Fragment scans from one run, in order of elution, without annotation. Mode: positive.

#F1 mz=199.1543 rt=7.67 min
strong (>30%): 100.073 109.055 126.125
medium (5-30%): 89.033 98.063 101.077 102.029 103.048 104.051 110.046 112.067 113.032 117.054 142.056 154.116 171.157
weak (<5%): 92.049 98.987 100.009 108.069 114.040 115.025 118.048 125.109 130.063 143.085 155.114 197.117

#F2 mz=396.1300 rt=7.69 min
strong (>30%): 396.133
medium (5-30%): 100.070 126.125 146.056
weak (<5%): 104.048 107.988 109.024 109.086 112.071 118.065 124.057 127.125 134.062 259.079 263.113 266.132 280.117 288.107 311.112 313.059 328.020 345.117 348.098 377.102 378.131 380.125 381.145 394.179

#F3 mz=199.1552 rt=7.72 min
strong (>30%): 126.126
medium (5-30%): 96.061 100.074 107.077 109.051 112.070 113.027 117.052 127.130
weak (<5%): 85.017 91.050 95.072 98.076 99.052 101.060 103.040 104.039 106.063 114.976 115.063 122.015 123.073 130.054 132.069 140.053 150.095 181.081 197.133

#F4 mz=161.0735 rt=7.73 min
strong (>30%): 92.055 93.028 94.059 104.046 105.070 106.056 107.040 108.040 115.055 117.060 119.033 120.064 132.075 133.076 134.065 144.066
medium (5-30%): 107.948 116.039 135.034 136.865

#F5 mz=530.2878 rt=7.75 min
strong (>30%): 530.286
medium (5-30%): 277.153 379.164 395.195 413.202 481.231 499.239
weak (<5%): 130.065 136.073 278.159 309.119 319.161 337.144 349.192 350.196 352.172 365.167 368.206 377.186 378.201 380.168 393.171 396.207 397.189 414.216 482.241 500.248 527.340

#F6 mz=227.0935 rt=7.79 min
strong (>30%): 106.061 108.043 109.070 120.043
medium (5-30%): 91.037 92.051 94.031 95.050 96.038 104.027 107.029 110.060 112.032 115.042 116.058 117.052 118.058 121.065 123.071 127.050 128.066 132.043 133.112 142.070 144.037 152.072 161.086 209.117

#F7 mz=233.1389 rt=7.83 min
strong (>30%): 91.047 92.043 94.060 103.054 104.052 104.911 112.015 113.064 116.042 130.070
medium (5-30%): 90.112 102.049 105.063 105.900 120.896 122.044 129.957 130.905 131.065 133.060 134.086

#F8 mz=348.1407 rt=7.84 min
strong (>30%): 300.130 348.138
medium (5-30%): 130.061 301.135
weak (<5%): 91.046 98.056 103.052 105.050 114.087 117.059 132.034 158.082 159.086 263.067 269.087 272.117 274.113 285.020 288.095 289.093 313.026 314.107 319.234 329.143 330.141 331.105 332.090 346.079

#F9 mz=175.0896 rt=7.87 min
strong (>30%): 103.051 130.063
medium (5-30%): 102.040 104.051 131.071
weak (<5%): 77.021 89.031 93.051 128.043 129.035 146.056

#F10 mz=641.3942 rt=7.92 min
strong (>30%): 641.392
medium (5-30%): 447.231 465.240 466.243 483.250
weak (<5%): 100.107 110.091 294.149 361.161 369.190 379.164 380.154 429.215 430.214 448.233 449.237 467.243 478.268 479.275 484.249 496.288 497.288 514.290 592.335 610.346 611.359 623.377 624.382

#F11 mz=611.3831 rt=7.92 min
strong (>30%): 611.380
medium (5-30%): 431.230 448.261 449.246 467.256 593.367
weak (<5%): 100.106 110.093 114.083 266.117 305.128 359.171 363.173 373.190 377.185 391.202 392.205 395.200 409.205 421.257 432.231 450.249 451.246 466.265 468.260 576.344 594.367 595.387

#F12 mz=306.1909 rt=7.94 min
strong (>30%): 100.108
medium (5-30%): 96.075 116.046 132.077 146.118 262.151 289.175 297.679 298.178 304.119
weak (<5%): 94.062 101.109 103.048 108.076 110.094 117.056 118.068 130.065 253.147 260.152 263.110 271.163 280.158 291.114

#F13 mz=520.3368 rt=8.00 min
strong (>30%): 311.088 503.305
medium (5-30%): 262.099 273.111 284.117 302.147 304.136 308.092 309.175 312.129 317.192 325.106 329.060 339.106 345.124 346.118 347.118 353.068 353.197 415.251 459.267 493.206 494.201 504.148 504.312 505.295 517.184 518.139

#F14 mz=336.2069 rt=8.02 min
strong (>30%): 100.108 262.151
medium (5-30%): 96.074 101.056 116.047 118.064 146.119 263.118 271.158 272.128 282.169 291.118 309.124 320.684 321.182
weak (<5%): 94.058 110.095 117.055 122.084 130.067 132.073 133.081 308.206 310.130 311.673 312.174 317.100 327.138

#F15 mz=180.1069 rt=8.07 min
strong (>30%): 103.050 121.063
medium (5-30%): 91.049 93.061 94.057 102.042 122.064
weak (<5%): 92.046 96.072 104.057 107.051 108.059 117.054 118.060 120.054 132.065 133.069 135.091

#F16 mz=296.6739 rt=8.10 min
strong (>30%): 96.076 266.117
medium (5-30%): 94.059 97.076 100.108 267.121 278.120 280.131 284.130 292.163 293.162 295.137
weak (<5%): 103.045 105.064 106.061 116.047 117.061 120.044 130.065 132.095 146.112 265.112 276.130 279.103 281.136 285.140

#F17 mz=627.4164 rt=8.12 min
strong (>30%): 625.391 627.411
medium (5-30%): 375.207 393.216 394.218 411.226 449.249 451.256 467.249 609.397
weak (<5%): 96.076 100.108 114.092 307.143 376.213 395.227 412.232 424.258 431.228 433.250 450.244 464.277 468.251 469.268 482.304 594.352 595.371 596.358

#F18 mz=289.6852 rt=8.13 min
strong (>30%): 96.069 110.070 117.068 120.047 121.069 125.063 132.056 256.081 266.122 267.111 271.080 273.102 284.145 288.147
medium (5-30%): 93.067 100.033 100.098 106.077 107.063 118.037 129.048 130.056 131.069 257.094 263.095 270.104 272.127 274.123

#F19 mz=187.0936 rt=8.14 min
strong (>30%): 91.044 92.043 97.005 102.039 103.064 106.057 115.047 116.053 118.058 139.061 141.024 146.080
medium (5-30%): 89.031 90.027 95.082 100.073 110.065 110.988 112.121 112.985 117.059 119.073 126.079 130.070 132.043 138.016 145.064 157.074

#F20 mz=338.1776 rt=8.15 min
strong (>30%): 100.106 262.148 321.141 336.146
medium (5-30%): 101.057 106.067 111.043 116.046 121.058 144.080 159.102 256.091 260.184 263.107 264.123 275.074 280.130 288.120 289.078 291.109 292.142 301.144 303.074 309.130 309.200 320.143 320.688 322.178

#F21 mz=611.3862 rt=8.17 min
strong (>30%): 609.401 611.383
medium (5-30%): 96.075 100.107 114.089 431.230 433.248 449.240 451.256 464.285 578.358 579.362 580.351 593.368
weak (<5%): 305.128 359.176 373.191 377.191 391.201 393.212 432.233 434.247 450.248 452.263 462.273 465.295 562.326 594.370

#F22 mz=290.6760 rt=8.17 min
strong (>30%): 96.073 100.107 266.118 289.134
medium (5-30%): 91.049 92.045 94.057 97.080 103.046 105.054 107.065 116.041 118.065 120.073 131.060 133.034 145.070 146.116 256.097 265.129 267.114 271.086 273.115 275.156 280.127 281.129 282.145 284.126

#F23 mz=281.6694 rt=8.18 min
strong (>30%): 118.023 263.120 266.103 280.128
medium (5-30%): 94.062 96.076 97.037 100.027 100.105 107.072 108.074 110.072 119.023 119.104 120.062 121.014 130.058 132.069 145.077 146.062 165.093 246.097 249.088 262.137 264.125 265.102 267.121 278.093

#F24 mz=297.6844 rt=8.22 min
strong (>30%): 96.074 100.108 266.117 267.113
medium (5-30%): 91.040 94.063 97.079 117.052 120.043 128.038 207.075 254.112 275.100 280.142 281.072 282.112 284.127 285.133 292.152 294.167 296.141

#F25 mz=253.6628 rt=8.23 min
strong (>30%): 96.072 97.069 98.057 99.056 111.035 120.081 130.061 130.150 138.099 147.079
medium (5-30%): 100.115 115.062 140.106 193.049 250.737 251.119 252.095
weak (<5%): 164.978 249.987

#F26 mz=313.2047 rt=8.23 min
strong (>30%): 100.107 146.116
medium (5-30%): 96.075 101.110 116.047 117.055 118.060 130.062 131.067 132.076 147.117 172.043 262.151 289.177 297.681 298.183
weak (<5%): 94.059 108.077 124.072 133.087 144.080 158.088 160.110 173.127 180.095 253.148 291.113 309.126

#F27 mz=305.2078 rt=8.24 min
strong (>30%): 96.075 100.107 266.118
medium (5-30%): 94.059 97.078 146.117 267.122 280.133 292.169
weak (<5%): 101.111 116.049 147.117 172.044 180.084 263.156 281.137 284.126

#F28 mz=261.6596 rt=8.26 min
strong (>30%): 94.059 96.066 100.122 102.038 103.062 104.045 116.049 118.060 121.074 129.057 130.064 146.056
medium (5-30%): 99.080 101.111 105.023 107.054 108.045 117.051 119.998 120.057 123.079 125.097 127.044 145.104 162.047 259.972

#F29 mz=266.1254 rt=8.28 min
strong (>30%): 104.056 117.054 120.045 132.049 264.145
medium (5-30%): 92.039 103.037 105.047 106.059 113.020 114.900 116.045 121.040 129.066 130.068 131.046 132.936 138.057 140.050 141.047 150.116 158.053 223.129 246.095 248.219 251.122 260.093 262.143

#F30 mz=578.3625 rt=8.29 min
strong (>30%): 96.075 370.111 578.360
medium (5-30%): 147.056 255.108 257.032 264.097 275.107 284.068 305.126 310.097 323.119 336.110 339.169 356.188 367.304 369.136 371.136 394.141 431.124 431.241 433.236 441.204 483.276 550.313 559.223 576.209 576.393

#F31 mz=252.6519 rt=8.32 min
strong (>30%): 120.041
medium (5-30%): 91.051 92.045 94.004 95.018 98.058 99.057 100.100 107.067 108.046 111.062 115.052 116.131 119.031 122.084 144.094 154.070 165.964 251.097
weak (<5%): 91.982 96.063 105.042 110.016 116.040 117.111 128.946 129.048 181.079

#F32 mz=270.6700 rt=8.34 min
strong (>30%): 120.041 269.132
medium (5-30%): 91.049 102.040 105.080 107.057 108.080 115.055 116.052 118.051 121.044 123.088 127.060 128.047 129.027 130.065 132.053 134.033 136.121 154.060 155.077 160.066 166.055 251.127 253.079 254.060 254.162 255.098

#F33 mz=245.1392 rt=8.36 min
strong (>30%): 103.051 120.078
medium (5-30%): 91.047 97.035 98.051 104.055 105.067 121.079 153.067 154.071
weak (<5%): 93.065 102.042 109.060 112.024 115.058 118.060 119.072 125.078 126.072 131.048 137.072 155.077 217.136

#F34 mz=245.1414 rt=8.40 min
strong (>30%): 103.051 120.078
medium (5-30%): 91.049 98.051 104.055 112.024 121.081 125.068 153.068 154.074
weak (<5%): 93.063 105.068 106.062 119.071 126.064 131.047 137.070 148.075 172.113

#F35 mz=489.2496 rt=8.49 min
strong (>30%): 120.078 154.074
medium (5-30%): 98.054 103.050 121.081 245.129
weak (<5%): 105.065 112.027 125.066 126.077 131.046 148.076 153.065 155.077 172.116 246.130

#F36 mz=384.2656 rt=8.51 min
strong (>30%): 98.089 120.049 353.221 354.221 384.266
medium (5-30%): 99.094 103.048 121.072 122.074 123.070 154.077 335.226 347.096 355.180 382.245
weak (<5%): 96.079 105.064 109.075 125.066 245.126 246.130 266.148 301.096 351.222 365.138 366.144 368.152 382.162

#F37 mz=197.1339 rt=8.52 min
strong (>30%): 94.054 107.053 109.065 111.066 164.099
medium (5-30%): 92.098 96.044 97.051 98.045 100.913 102.044 104.043 105.030 110.995 112.031 118.065 119.093 120.043 121.076 121.996 124.064 128.063 134.073 137.057 139.080 140.050 150.146 179.127

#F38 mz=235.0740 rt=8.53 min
strong (>30%): 91.047 95.010 97.018 103.051 104.046 107.053 118.060 145.072
medium (5-30%): 89.032 92.042 93.044 94.063 100.067 105.069 106.034 109.064 115.047 116.051 120.037 121.060 122.081 126.051 130.083 140.055 141.055 144.027 144.095 146.102

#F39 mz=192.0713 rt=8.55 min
strong (>30%): 93.047 103.041
medium (5-30%): 91.062 99.055 104.041 107.065 117.051 121.087 145.066 146.104 151.070 174.130 176.045 177.047
weak (<5%): 96.038 102.034 105.065 108.028 110.011 114.964 116.075 119.006 123.994 129.102 130.060 132.064 135.096 163.143

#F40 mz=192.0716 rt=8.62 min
strong (>30%): 103.036
medium (5-30%): 93.053 95.055 104.039 105.049 106.052 107.055 108.069 109.046 115.052 117.057 118.065 119.042 130.058 145.005 147.074 150.040 151.083 176.067 177.048
weak (<5%): 92.032 116.108 116.970 129.054 131.065 145.141 149.127

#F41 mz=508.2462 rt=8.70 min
strong (>30%): 508.241
medium (5-30%): 107.071 284.136 373.156 422.202
weak (<5%): 98.051 120.034 130.071 131.068 265.093 273.135 285.130 287.148 297.125 301.112 327.151 329.146 345.166 359.158 374.167 378.149 391.155 392.183 404.202 406.168 423.215 493.164 506.220

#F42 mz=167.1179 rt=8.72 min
strong (>30%): 93.040 105.039 109.067 118.025 122.092 133.072
medium (5-30%): 94.054 95.064 96.038 103.052 104.067 106.052 117.950 119.057 120.079 121.072 134.062 136.014 137.097 140.038 149.084 150.173
weak (<5%): 123.021

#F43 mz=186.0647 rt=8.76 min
strong (>30%): 126.035
medium (5-30%): 97.005 99.022 112.018 113.027 127.039
weak (<5%): 98.001 100.019 101.012 103.047 128.039

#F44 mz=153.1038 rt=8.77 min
strong (>30%): 95.054 97.031 137.040
medium (5-30%): 93.057 96.069 105.044 107.047 108.072 109.083 124.056 134.052

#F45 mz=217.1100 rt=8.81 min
strong (>30%): 103.051 118.062 130.063
medium (5-30%): 91.048 100.034 117.054 119.064 131.068 157.077 158.064
weak (<5%): 102.041 104.055 128.045 129.053 140.051 156.072 175.089

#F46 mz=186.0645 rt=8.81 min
strong (>30%): 126.035
medium (5-30%): 97.005 99.019 112.018 113.027 127.038
weak (<5%): 98.006

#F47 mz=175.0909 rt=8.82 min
strong (>30%): 103.053 116.055 117.055 118.073 129.055 130.067 158.099
medium (5-30%): 89.033 92.058 95.027 101.029 104.052 105.029 105.101 106.059 133.067 156.990 157.077 159.101

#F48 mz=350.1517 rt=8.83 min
strong (>30%): 130.063 333.087
medium (5-30%): 103.052 131.072 259.086 271.083 287.083 315.073 316.083 334.090
weak (<5%): 120.043 123.075 132.076 258.074 260.087 286.072 288.089 289.094 290.098 305.104 331.114 348.011 348.086

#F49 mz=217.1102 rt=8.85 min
strong (>30%): 103.050 118.062 130.063
medium (5-30%): 91.048 100.034 119.064 131.066 157.077
weak (<5%): 102.042 104.053 117.053 128.048 129.053 158.065

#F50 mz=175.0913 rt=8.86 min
strong (>30%): 102.042 103.049 104.053
medium (5-30%): 91.044 103.955 116.059 117.057 118.091 123.163 128.041 130.087 132.092 156.063

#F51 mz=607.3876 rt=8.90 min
strong (>30%): 607.384
medium (5-30%): 100.109 391.123 392.128 413.228 431.234 432.238 433.254 449.244 451.260 462.272 578.355 579.356
weak (<5%): 96.074 114.087 345.159 361.197 389.136 393.156 394.135 403.228 414.239 444.272 450.243 452.260 464.288 576.350 589.376

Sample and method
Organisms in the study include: Salinispora, Pseudomonas stutzeri, Pseudomonas plecoglossicida, Bacillus velezensis
MS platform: micrOTOF-Q II
Preparation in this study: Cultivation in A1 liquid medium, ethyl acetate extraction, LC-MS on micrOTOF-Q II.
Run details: material: culture extract; medium: A1 liquid medium; extract: ethyl acetate
Title: Dataset Creation from GNPS Molcular Networking - LOTE03
MassIVE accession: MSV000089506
